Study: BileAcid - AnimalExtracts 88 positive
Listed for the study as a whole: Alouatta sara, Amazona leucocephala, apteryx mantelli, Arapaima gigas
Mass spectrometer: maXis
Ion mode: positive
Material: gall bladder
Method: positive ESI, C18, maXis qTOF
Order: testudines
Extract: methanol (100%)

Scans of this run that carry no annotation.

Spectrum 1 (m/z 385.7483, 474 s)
# peak_mz	rel_int (%)
184.0720	100.00
185.0753	10.30
214.9392	11.62
256.0032	87.79
257.0072	7.57
258.0068	7.46
262.2523	6.96
264.2705	16.11
274.0135	35.18
275.0191	7.20

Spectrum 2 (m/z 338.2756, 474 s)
# peak_mz	rel_int (%)
125.0000	6.16
184.0730	100.00
185.0761	6.90
186.0759	1.08
228.2303	3.72
236.2379	1.99
264.2682	60.40
265.2717	13.53
266.2765	1.05

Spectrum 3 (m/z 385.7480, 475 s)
# peak_mz	rel_int (%)
124.9998	4.62
184.0728	100.00
185.0787	5.12
237.9904	6.21
247.2407	4.35
256.0011	67.48
257.0083	8.36
264.2663	13.35
274.0171	29.27
365.2278	4.41

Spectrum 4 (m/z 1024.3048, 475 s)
# peak_mz	rel_int (%)
184.0732	100.00
185.0770	5.22
638.4470	11.07
639.4472	2.14
675.5432	29.42
676.5466	8.54
677.5499	1.98
697.5245	39.72
698.5301	14.38
699.5349	4.30

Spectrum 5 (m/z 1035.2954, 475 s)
# peak_mz	rel_int (%)
184.0737	16.69
514.4802	3.07
638.4531	23.99
639.4506	6.73
640.4457	2.33
675.5472	4.02
676.5536	2.04
697.5233	100.00
698.5274	42.43
699.5370	9.06

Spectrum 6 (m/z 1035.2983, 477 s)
# peak_mz	rel_int (%)
149.0849	2.06
184.0738	23.13
185.0705	2.35
638.4524	18.46
639.4543	7.05
640.4752	2.87
675.5284	2.55
697.5237	100.00
698.5297	43.33
699.5275	9.43

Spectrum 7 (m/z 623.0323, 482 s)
# peak_mz	rel_int (%)
393.9721	18.11
413.9762	14.27
415.9729	14.55
455.9877	18.48
475.9934	17.79
477.9905	34.04
540.0056	100.00
541.0086	12.34
558.0176	31.16
623.0333	94.88

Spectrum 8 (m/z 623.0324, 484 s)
# peak_mz	rel_int (%)
393.9697	22.16
413.9760	14.80
415.9728	14.30
455.9867	19.49
475.9932	22.60
477.9898	33.79
540.0068	100.00
541.0107	10.40
558.0170	34.72
623.0312	99.32

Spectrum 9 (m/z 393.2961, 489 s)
# peak_mz	rel_int (%)
121.0279	3.13
148.9989	2.72
149.0235	100.00
150.0272	20.48
167.0335	5.54
184.0735	7.35
264.2606	3.19
265.2716	3.06
281.1679	3.97
393.2995	17.64

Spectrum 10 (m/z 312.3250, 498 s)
# peak_mz	rel_int (%)
102.0946	9.12
130.1198	5.41
183.0747	6.46
184.0723	10.89
231.1275	7.75
238.0215	7.26
310.3008	5.57
312.3250	100.00

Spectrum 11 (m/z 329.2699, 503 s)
# peak_mz	rel_int (%)
109.1004	3.77
124.9997	5.28
184.0737	100.00
185.0775	8.33
228.2343	6.56
230.1378	4.98
236.2367	3.92
264.2688	78.42
265.2676	14.33
266.2730	3.77

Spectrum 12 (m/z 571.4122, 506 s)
# peak_mz	rel_int (%)
115.1131	40.53
173.1534	100.00
231.1902	18.97
284.2969	19.65
311.2140	36.89
369.2596	26.90
371.2321	18.44
429.2855	45.51
445.3050	23.45
503.3460	19.14

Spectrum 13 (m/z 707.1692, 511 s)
# peak_mz	rel_int (%)
184.0748	26.98
223.0643	8.68
225.0499	7.62
299.0600	15.42
301.0585	10.30
355.0693	12.48
356.0718	15.70
357.0673	23.60
361.0221	11.60
707.1677	100.00

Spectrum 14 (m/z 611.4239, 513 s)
# peak_mz	rel_int (%)
115.1112	1.39
121.0996	1.49
173.1521	3.08
195.0665	1.26
231.2033	1.62
238.1103	1.46
239.0557	1.41
355.0710	2.19
609.3400	100.00
611.4224	15.43

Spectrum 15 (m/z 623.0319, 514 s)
# peak_mz	rel_int (%)
331.9547	12.52
393.9702	21.51
413.9776	14.71
415.9731	13.69
455.9868	20.30
475.9949	20.22
477.9897	36.56
540.0070	100.00
558.0169	33.71
623.0331	96.91

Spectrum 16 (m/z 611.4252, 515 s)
# peak_mz	rel_int (%)
117.0910	6.75
173.1525	7.51
174.1557	2.54
221.0465	2.63
231.2023	6.63
283.2615	2.80
369.2503	2.85
543.3848	2.94
609.3396	100.00
611.4253	40.38

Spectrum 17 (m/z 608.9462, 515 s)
# peak_mz	rel_int (%)
173.1546	100.00
231.1938	64.29
281.1432	31.09
283.2626	44.51
310.3119	25.44
325.2786	30.74
371.2361	27.21
561.4019	25.79
607.3860	32.14
607.4392	46.28

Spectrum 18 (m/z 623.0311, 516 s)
# peak_mz	rel_int (%)
393.9705	18.81
413.9771	13.08
415.9716	13.63
455.9868	18.76
475.9926	19.35
477.9892	36.90
540.0050	98.85
541.0093	10.90
558.0153	28.74
623.0315	100.00

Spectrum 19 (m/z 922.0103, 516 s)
# peak_mz	rel_int (%)
249.1107	2.31
415.1738	11.08
416.1744	4.63
471.2345	6.20
472.2404	4.28
473.2398	2.10
527.2978	8.72
528.3097	4.26
676.3569	2.35
922.0098	100.00

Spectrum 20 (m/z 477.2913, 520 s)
# peak_mz	rel_int (%)
147.1203	5.23
250.2534	5.65
253.0419	100.00
254.0447	11.67
271.0549	9.86
309.1083	35.82
310.1107	10.35
327.1160	4.63
365.1671	17.92
475.3007	4.37

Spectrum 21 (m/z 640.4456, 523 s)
# peak_mz	rel_int (%)
115.1130	16.54
117.0880	6.76
173.1542	11.90
175.1293	6.93
214.1511	10.60
231.1964	15.23
311.2933	7.50
637.3654	8.15
638.6091	11.25
640.4444	100.00

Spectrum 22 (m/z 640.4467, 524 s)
# peak_mz	rel_int (%)
115.1115	12.82
117.0870	7.70
173.1542	39.16
231.1982	12.96
283.2644	21.46
397.3113	5.83
503.4545	8.50
601.4235	7.27
638.6008	8.06
640.4439	100.00

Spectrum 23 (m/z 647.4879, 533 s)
# peak_mz	rel_int (%)
104.1055	4.94
117.0901	25.88
175.1307	10.81
184.0733	100.00
185.0753	12.87
378.2226	4.58
532.4783	6.11
587.5536	4.26
645.4915	5.95
645.5626	4.34

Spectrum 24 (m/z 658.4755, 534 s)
# peak_mz	rel_int (%)
115.1139	20.51
173.1530	100.00
231.1959	17.80
289.2418	8.70
311.2202	16.09
369.2634	13.05
389.2465	7.31
429.2832	12.74
487.3218	9.40
503.3561	8.86

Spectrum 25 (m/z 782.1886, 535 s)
# peak_mz	rel_int (%)
184.0738	100.00
185.0753	10.59
225.0630	10.20
287.0028	10.31
355.0618	10.09
357.0595	12.36
358.0669	7.48
361.0217	7.54
362.0237	8.81
782.1896	49.12

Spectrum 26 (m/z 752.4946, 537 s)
# peak_mz	rel_int (%)
184.0702	6.25
228.2301	6.25
252.2707	6.58
264.2677	100.00
265.2713	35.62
282.2785	11.35
474.4720	12.46
476.4821	7.82
492.4810	9.22
654.5277	9.45

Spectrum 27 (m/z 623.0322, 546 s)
# peak_mz	rel_int (%)
393.9695	23.13
413.9770	13.50
415.9733	14.10
455.9872	22.97
475.9933	22.10
477.9901	38.00
540.0067	100.00
541.0090	11.63
558.0162	32.44
623.0319	97.09

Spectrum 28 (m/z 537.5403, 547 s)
# peak_mz	rel_int (%)
121.0981	3.17
133.0970	2.93
281.2961	14.00
282.2808	100.00
283.2818	16.93
299.3079	11.46
300.3027	3.41
309.1101	2.70
309.2949	3.73
343.8175	3.45

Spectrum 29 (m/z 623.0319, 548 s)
# peak_mz	rel_int (%)
393.9700	21.18
413.9763	13.16
415.9730	14.84
455.9868	18.83
475.9944	21.17
477.9897	36.16
540.0064	100.00
541.0079	11.08
558.0168	34.46
623.0321	96.76

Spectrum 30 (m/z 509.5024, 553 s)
# peak_mz	rel_int (%)
226.2183	12.34
253.2659	8.34
254.2482	96.00
255.2498	18.19
271.2770	12.09
281.2932	14.64
282.2796	100.00
283.2844	14.40
299.3076	10.31
310.3113	12.72

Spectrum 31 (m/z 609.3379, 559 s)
# peak_mz	rel_int (%)
280.2574	3.27
282.2751	4.57
283.2662	3.77
310.3097	11.38
324.2875	7.07
325.2935	4.11
327.3369	8.00
556.5108	3.04
607.4840	3.31
609.3412	100.00

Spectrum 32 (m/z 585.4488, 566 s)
# peak_mz	rel_int (%)
197.1110	3.04
212.2085	3.09
227.0501	3.34
282.2783	4.97
310.3075	4.97
558.0234	21.68
559.0326	5.40
583.4299	6.56
583.4920	17.35
585.4475	100.00

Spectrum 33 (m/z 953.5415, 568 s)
# peak_mz	rel_int (%)
163.1110	35.08
415.1795	24.50
563.2268	100.00
564.2337	28.34
619.2899	58.01
620.2913	21.81
675.3544	50.63
676.3593	17.64
731.4112	40.23
732.4148	16.33

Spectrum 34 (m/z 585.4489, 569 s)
# peak_mz	rel_int (%)
177.1242	11.33
280.2629	13.09
282.2821	17.11
309.3224	8.90
333.1696	6.69
341.0750	6.46
475.9896	12.55
485.3632	10.34
558.0212	27.76
585.4546	100.00

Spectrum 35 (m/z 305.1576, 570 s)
# peak_mz	rel_int (%)
261.0111	6.13
264.1132	5.97
303.1520	6.61
305.1564	100.00

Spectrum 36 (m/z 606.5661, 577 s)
# peak_mz	rel_int (%)
177.0894	26.93
177.1276	79.00
195.1233	26.22
207.1027	31.81
219.1431	71.34
239.1515	100.00
282.2782	27.27
297.0291	27.61
324.2834	52.44
603.4507	28.32

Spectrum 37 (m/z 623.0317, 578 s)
# peak_mz	rel_int (%)
393.9705	27.27
413.9766	16.28
415.9738	13.33
455.9871	20.09
475.9948	21.97
477.9888	38.96
540.0056	100.00
541.0086	14.06
558.0171	31.76
623.0314	94.59

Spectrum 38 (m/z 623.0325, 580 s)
# peak_mz	rel_int (%)
393.9695	18.80
413.9776	10.69
415.9735	12.55
455.9856	16.66
475.9934	20.15
477.9889	35.05
540.0046	93.86
541.0056	10.36
558.0156	34.00
623.0316	100.00

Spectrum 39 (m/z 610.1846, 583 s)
# peak_mz	rel_int (%)
167.0553	46.88
239.0955	84.67
240.0975	18.66
285.0091	57.18
299.0616	56.59
300.0618	17.86
303.0210	17.04
355.0697	100.00
356.0702	29.59
418.9951	29.71

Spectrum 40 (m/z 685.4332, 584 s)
# peak_mz	rel_int (%)
196.0791	4.26
225.1468	4.26
293.0086	4.20
355.0813	5.64
385.1868	5.20
453.4042	4.26
533.3356	4.26
685.4380	100.00

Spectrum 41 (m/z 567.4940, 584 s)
# peak_mz	rel_int (%)
281.2926	6.55
282.2789	83.54
283.2844	18.88
299.3029	15.83
309.3251	7.76
310.3089	75.93
311.3203	7.24
327.3381	16.59
565.4925	5.53
567.4949	100.00

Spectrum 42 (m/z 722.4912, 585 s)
# peak_mz	rel_int (%)
439.2063	20.00
495.2664	84.13
496.2695	30.62
551.3275	100.00
552.3314	33.64
607.3915	83.74
608.3954	39.53
663.4545	48.54
664.4594	17.60
685.4360	67.53

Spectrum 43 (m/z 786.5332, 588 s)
# peak_mz	rel_int (%)
124.0873	100.00
125.0830	18.10
439.2067	6.34
495.2636	25.05
551.3267	37.33
552.3303	13.16
607.3882	29.52
608.3998	10.48
663.4545	17.37
664.4579	8.86

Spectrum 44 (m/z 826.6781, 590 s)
# peak_mz	rel_int (%)
264.2686	100.00
265.2697	22.09
282.2805	9.86
628.6036	33.59
629.6072	10.38
630.6149	11.02
646.6114	11.95
822.6447	13.12
823.6495	22.09
824.6514	11.08

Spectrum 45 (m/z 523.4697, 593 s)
# peak_mz	rel_int (%)
102.9565	5.15
187.1126	4.66
283.1810	4.35
343.1897	4.17
523.4688	100.00

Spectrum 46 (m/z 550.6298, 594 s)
# peak_mz	rel_int (%)
153.0496	4.38
192.0467	4.19
264.2703	6.38
281.0985	4.25
324.2653	4.63
331.9664	4.19
355.2812	4.57
548.0443	6.76
550.6278	100.00

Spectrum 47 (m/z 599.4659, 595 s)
# peak_mz	rel_int (%)
146.1022	4.66
465.9515	3.66
599.4639	100.00

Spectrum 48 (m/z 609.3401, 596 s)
# peak_mz	rel_int (%)
115.9610	7.08
149.0120	6.07
239.0927	8.17
300.0627	6.46
310.3150	7.63
341.0139	6.15
355.0744	5.91
415.0449	5.68
607.3191	6.46
609.3401	100.00

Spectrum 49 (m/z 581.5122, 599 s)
# peak_mz	rel_int (%)
196.1226	3.37
283.2744	3.90
291.0071	3.85
324.2872	3.37
455.3174	3.68
578.6617	5.12
579.3625	6.70
579.4893	12.57
579.6576	4.03
581.5104	100.00

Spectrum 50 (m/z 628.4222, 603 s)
# peak_mz	rel_int (%)
311.0851	19.51
529.3244	23.25
530.3223	33.01
543.3281	21.90
571.3622	24.84
572.3750	100.00
573.3753	37.06
574.3789	39.26
587.3889	24.90
588.4008	28.39

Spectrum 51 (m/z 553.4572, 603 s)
# peak_mz	rel_int (%)
149.0652	5.84
198.1056	5.34
268.2663	6.20
282.2756	8.48
393.2582	4.77
550.6246	33.13
551.6350	18.59
553.4617	100.00

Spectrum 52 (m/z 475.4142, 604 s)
# peak_mz	rel_int (%)
107.0490	100.00
108.0536	14.60
121.0661	15.88
149.0600	46.36
150.0613	7.78
163.1124	33.35
190.0945	3.91
205.1189	5.78
473.3388	4.32

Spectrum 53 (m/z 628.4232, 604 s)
# peak_mz	rel_int (%)
311.0775	18.10
529.3198	21.92
530.3230	17.52
572.3687	100.00
573.3696	32.10
574.3641	28.54
585.3788	16.48
587.3904	18.77
588.4009	30.52
589.3972	24.80

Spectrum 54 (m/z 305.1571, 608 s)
# peak_mz	rel_int (%)
107.0891	6.10
116.9709	8.80
212.2338	11.10
213.0452	5.78
256.0938	6.82
303.1324	5.55
305.1576	100.00

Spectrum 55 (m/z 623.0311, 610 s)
# peak_mz	rel_int (%)
331.9531	13.38
393.9693	24.87
413.9771	16.98
455.9881	20.67
475.9953	26.10
477.9896	46.70
540.0070	100.00
541.0150	14.14
558.0175	35.19
623.0312	85.93

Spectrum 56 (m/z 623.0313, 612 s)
# peak_mz	rel_int (%)
331.9534	10.16
393.9721	17.26
413.9765	11.43
415.9741	13.02
455.9862	15.84
475.9924	17.40
477.9904	33.88
540.0067	93.05
558.0208	27.63
623.0324	100.00

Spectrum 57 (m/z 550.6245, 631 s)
# peak_mz	rel_int (%)
109.0266	6.48
133.9719	9.83
217.0254	5.64
220.9581	5.64
267.0135	7.32
298.3447	6.93
299.0538	5.56
435.2421	7.09
547.3646	5.72
550.6306	100.00

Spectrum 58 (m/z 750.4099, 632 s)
# peak_mz	rel_int (%)
299.1196	1.21
693.3420	2.30
694.3532	1.20
695.3470	2.46
709.3792	100.00
710.3842	37.60
711.3787	51.86
712.3792	9.94
713.3806	2.02
750.4079	2.21

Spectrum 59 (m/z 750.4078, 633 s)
# peak_mz	rel_int (%)
447.1518	1.23
693.3526	1.77
709.3799	100.00
710.3830	48.83
711.3784	58.45
712.3856	17.55
713.3946	1.73
747.5620	1.00
750.4067	3.12

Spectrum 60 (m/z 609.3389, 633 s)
# peak_mz	rel_int (%)
105.0722	4.24
139.9982	5.56
154.0158	4.30
213.0356	4.30
269.1316	4.59
369.0066	4.93
548.3607	4.07
549.3571	4.30
607.5317	12.27
609.3365	100.00

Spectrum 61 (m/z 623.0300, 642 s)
# peak_mz	rel_int (%)
331.9527	16.59
393.9676	32.46
413.9782	13.63
415.9691	15.87
455.9851	19.94
475.9867	21.89
477.9895	31.88
540.0052	100.00
558.0159	38.95
623.0324	99.67

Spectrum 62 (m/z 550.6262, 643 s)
# peak_mz	rel_int (%)
115.9646	6.16
166.0926	4.78
175.0379	4.78
197.1357	4.84
203.0298	4.91
221.0446	4.78
299.0644	4.78
299.1421	5.95
305.1305	4.78
550.6323	100.00

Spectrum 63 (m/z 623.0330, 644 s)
# peak_mz	rel_int (%)
289.9429	15.65
393.9721	21.23
413.9724	27.41
415.9698	17.26
455.9871	20.02
476.0019	22.96
477.9901	34.65
540.0067	97.83
558.0188	47.10
623.0344	100.00

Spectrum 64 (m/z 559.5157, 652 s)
# peak_mz	rel_int (%)
107.9673	5.54
156.9857	5.39
311.2990	5.54
395.2260	5.47
557.4048	8.85
559.5186	100.00

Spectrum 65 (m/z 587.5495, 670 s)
# peak_mz	rel_int (%)
195.0990	4.20
366.9961	5.09
587.5476	100.00

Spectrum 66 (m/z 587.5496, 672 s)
# peak_mz	rel_int (%)
96.9207	3.33
133.9797	5.29
163.1106	4.07
500.9625	3.28
587.5463	100.00

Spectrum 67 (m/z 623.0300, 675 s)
# peak_mz	rel_int (%)
331.9516	14.32
393.9729	18.15
413.9754	17.65
415.9709	22.56
476.0002	20.99
477.9886	29.42
540.0050	97.73
558.0193	29.18
621.4233	12.45
623.0335	100.00

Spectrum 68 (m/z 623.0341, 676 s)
# peak_mz	rel_int (%)
351.9636	15.07
393.9754	15.86
413.9766	30.48
415.9760	27.66
475.9908	18.00
477.9944	31.78
540.0076	76.52
541.0125	14.34
558.0187	37.06
623.0307	100.00

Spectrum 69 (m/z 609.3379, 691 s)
# peak_mz	rel_int (%)
307.1886	5.36
565.1490	3.98
606.4023	4.04
609.3403	100.00

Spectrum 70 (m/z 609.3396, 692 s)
# peak_mz	rel_int (%)
223.0939	3.81
229.0442	3.91
238.1262	3.75
258.9472	5.36
340.9923	3.86
355.0717	3.64
461.9126	4.45
521.2339	3.81
541.9777	3.64
609.3396	100.00

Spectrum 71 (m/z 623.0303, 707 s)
# peak_mz	rel_int (%)
331.9561	19.12
393.9684	22.17
415.9743	26.98
455.9843	24.18
475.9925	19.12
477.9890	27.56
540.0068	93.61
558.0139	14.71
621.4247	14.01
623.0311	100.00

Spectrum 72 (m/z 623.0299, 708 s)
# peak_mz	rel_int (%)
331.9517	15.10
393.9724	35.28
415.9729	17.09
455.9894	24.94
475.9850	13.85
477.9839	38.66
540.0066	100.00
558.0174	39.15
621.4180	15.78
623.0333	96.10

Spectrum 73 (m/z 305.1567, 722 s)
# peak_mz	rel_int (%)
124.0931	4.04
144.0793	4.04
179.0056	3.26
212.2394	12.89
303.1387	8.91
305.1559	100.00

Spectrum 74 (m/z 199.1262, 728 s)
# peak_mz	rel_int (%)
123.0332	6.12
138.0570	5.73
153.0456	7.18
153.0830	9.56
156.1729	5.15
169.0453	8.28
169.0775	20.17
181.1144	100.00
182.1190	16.03
183.1126	6.70

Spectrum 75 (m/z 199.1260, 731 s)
# peak_mz	rel_int (%)
97.0765	3.88
138.0591	4.68
148.9770	7.40
153.0463	4.70
156.1776	3.96
169.0427	5.93
169.0785	24.49
170.0960	4.26
181.1151	100.00
182.1142	18.84

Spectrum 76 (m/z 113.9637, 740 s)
# peak_mz	rel_int (%)
100.9577	49.73
101.9455	38.79
103.9419	58.45
107.0598	100.00
108.0694	73.24

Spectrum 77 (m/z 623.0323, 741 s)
# peak_mz	rel_int (%)
393.9701	19.23
413.9767	12.71
415.9722	13.58
455.9869	15.68
475.9941	18.08
477.9890	37.07
540.0054	84.39
541.0072	9.99
558.0164	27.98
623.0322	100.00

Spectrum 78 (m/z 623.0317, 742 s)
# peak_mz	rel_int (%)
393.9700	23.41
413.9749	14.60
415.9727	15.71
455.9868	19.26
475.9933	24.50
477.9884	41.35
540.0068	100.00
541.0079	11.77
558.0168	32.31
623.0320	91.79

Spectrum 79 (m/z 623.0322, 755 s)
# peak_mz	rel_int (%)
393.9710	18.46
413.9774	12.96
415.9721	11.89
455.9876	15.43
475.9939	20.15
477.9891	35.02
540.0060	95.13
541.0077	11.12
558.0158	32.19
623.0321	100.00

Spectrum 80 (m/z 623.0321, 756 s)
# peak_mz	rel_int (%)
331.9537	11.25
393.9700	19.96
413.9773	11.99
415.9728	12.71
455.9875	17.03
475.9930	18.97
477.9892	35.35
540.0054	95.77
558.0160	32.36
623.0316	100.00

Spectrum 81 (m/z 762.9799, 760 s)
# peak_mz	rel_int (%)
455.9848	15.06
540.0023	28.42
602.0251	71.88
622.0239	20.65
677.9628	86.52
678.9583	16.86
693.9678	16.36
695.9725	100.00
721.9499	53.66
739.9636	53.03

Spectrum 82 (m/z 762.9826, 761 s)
# peak_mz	rel_int (%)
266.9118	15.99
540.0046	30.83
602.0282	66.85
677.9650	74.12
678.9672	15.06
695.9759	100.00
696.9824	20.48
721.9575	72.51
739.9622	65.14
740.9623	20.02

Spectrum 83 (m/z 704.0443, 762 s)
# peak_mz	rel_int (%)
246.8599	4.63
433.2092	4.76
441.8156	5.16
451.7929	4.63
465.9199	5.23
602.0314	17.14
622.0221	8.87
644.0156	100.00
645.0133	12.18
683.9562	5.56

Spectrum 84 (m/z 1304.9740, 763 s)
# peak_mz	rel_int (%)
296.9051	5.72
622.0232	32.76
683.9427	15.58
685.9368	7.03
701.9571	100.00
702.9633	9.81
703.9527	38.06
705.9847	8.60
711.9543	12.48
1304.9694	25.85

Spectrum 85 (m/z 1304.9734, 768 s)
# peak_mz	rel_int (%)
622.0308	26.68
623.0281	6.98
683.9537	15.36
684.9558	7.47
701.9623	100.00
702.9753	10.58
703.9582	65.43
704.9822	7.12
705.9847	10.86
1304.9541	14.66

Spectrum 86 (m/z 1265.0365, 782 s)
# peak_mz	rel_int (%)
622.0339	23.06
644.0090	100.00
645.0120	15.83
696.7166	3.74
729.9213	4.68
781.7001	3.44
968.3768	3.84

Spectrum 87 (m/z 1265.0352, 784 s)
# peak_mz	rel_int (%)
490.1382	3.72
622.0255	14.40
644.0104	100.00
645.0131	22.30
646.0093	6.10
1068.3717	3.21

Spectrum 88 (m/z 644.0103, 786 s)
# peak_mz	rel_int (%)
130.9991	5.50
308.8923	5.34
455.9686	5.66
582.0098	5.99
582.0471	5.34
585.7818	5.58
602.0292	22.01
623.0454	9.55
644.0098	100.00

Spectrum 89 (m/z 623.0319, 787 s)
# peak_mz	rel_int (%)
393.9700	19.14
413.9776	10.44
415.9718	12.67
455.9879	15.98
475.9923	17.07
477.9889	32.85
540.0059	90.19
541.0085	9.18
558.0176	28.93
623.0316	100.00

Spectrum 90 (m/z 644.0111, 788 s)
# peak_mz	rel_int (%)
346.9153	5.37
455.9940	9.78
602.0247	23.24
603.0193	6.65
622.0422	6.25
644.0110	100.00

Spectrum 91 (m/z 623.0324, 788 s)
# peak_mz	rel_int (%)
393.9701	18.93
413.9769	12.31
415.9731	12.29
455.9887	17.57
475.9932	18.87
477.9897	33.64
540.0056	92.52
541.0107	12.34
558.0169	30.51
623.0320	100.00

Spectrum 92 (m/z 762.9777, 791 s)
# peak_mz	rel_int (%)
540.0134	26.07
602.0262	67.82
622.0223	16.76
677.9628	97.95
678.9754	15.50
693.9591	17.86
695.9709	100.00
696.9739	19.89
721.9545	55.37
739.9628	48.24

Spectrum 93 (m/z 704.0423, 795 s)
# peak_mz	rel_int (%)
173.1375	3.52
582.0275	4.58
602.0212	10.68
603.0173	8.51
614.8886	3.42
622.0242	12.24
644.0139	100.00
645.0161	15.31
646.0153	6.85
685.9841	3.37

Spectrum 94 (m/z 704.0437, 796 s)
# peak_mz	rel_int (%)
562.0155	3.90
602.0259	15.94
622.0256	6.73
644.0114	100.00
645.0113	19.14

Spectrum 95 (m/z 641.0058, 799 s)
# peak_mz	rel_int (%)
514.8516	9.88
602.0203	100.00
603.0258	22.42

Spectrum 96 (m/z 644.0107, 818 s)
# peak_mz	rel_int (%)
336.9580	5.04
391.9701	6.08
582.0172	6.60
598.7813	5.79
602.0265	24.56
603.0259	5.71
622.0397	8.46
637.9740	5.56
639.9832	7.20
644.0130	100.00

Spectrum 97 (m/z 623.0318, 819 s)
# peak_mz	rel_int (%)
393.9695	17.37
413.9775	11.12
415.9715	10.65
455.9874	14.88
475.9940	16.29
477.9898	33.75
540.0061	89.47
541.0079	9.86
558.0165	29.85
623.0320	100.00

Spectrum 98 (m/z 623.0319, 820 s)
# peak_mz	rel_int (%)
393.9703	18.94
413.9772	10.80
415.9724	13.35
455.9879	16.90
475.9930	18.84
477.9886	36.81
540.0059	90.74
541.0078	10.14
558.0161	30.84
623.0316	100.00

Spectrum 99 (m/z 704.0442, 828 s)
# peak_mz	rel_int (%)
351.0240	3.96
562.0051	5.51
602.0220	16.94
623.0311	3.45
644.0084	100.00
645.0204	17.15

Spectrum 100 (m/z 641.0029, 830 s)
# peak_mz	rel_int (%)
318.0041	11.59
602.0220	100.00
631.0186	8.53
